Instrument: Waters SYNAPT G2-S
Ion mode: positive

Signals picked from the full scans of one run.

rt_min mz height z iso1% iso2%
10.09 287.146 4.1e2 - - -
10.09 147.092 3.9e2 - - -
10.09 395.238 3.9e2 - - -
10.09 154.098 3.2e2 - - -
10.09 393.299 3.0e2 - - -
10.09 167.084 2.7e2 - - -
10.17 179.064 1.2e3 - - -
10.17 360.243 1.0e3 - - -
10.17 194.118 7.8e2 - - -
10.17 204.125 5.5e2 - - -
10.17 151.123 5.1e2 - - -
10.17 294.938 4.2e2 - - -
10.17 402.358 4.1e2 - - -
10.17 398.242 4.1e2 - - -
10.17 206.876 3.3e2 - - -
10.17 176.117 3.2e2 - - -
10.17 206.131 3.1e2 - - -
10.17 400.216 2.6e2 - - -
10.22 284.293 5.6e2 - - -
10.22 347.131 4.3e2 - - -
10.22 164.128 3.8e2 - - -
10.22 182.191 3.6e2 - - -
10.22 259.116 3.5e2 - - -
10.22 681.273 3.5e2 - - -
10.22 150.977 3.3e2 - - -
10.30 383.312 1.9e3 - - -
10.30 339.286 8.1e2 - - -
10.30 427.338 7.1e2 - - -
10.30 436.858 4.7e2 - - -
10.30 285.131 4.1e2 - - -
10.30 229.105 3.7e2 - - -
10.30 637.246 3.5e2 - - -
10.30 556.773 3.0e2 - - -
10.30 140.082 2.3e2 - - -
10.36 273.094 2.3e3 - - -
10.36 361.146 1.7e3 - - -
10.36 174.128 1.3e3 - - -
10.36 180.113 5.7e2 - - -
10.36 187.095 5.6e2 - - -
10.36 368.872 5.4e2 - - -
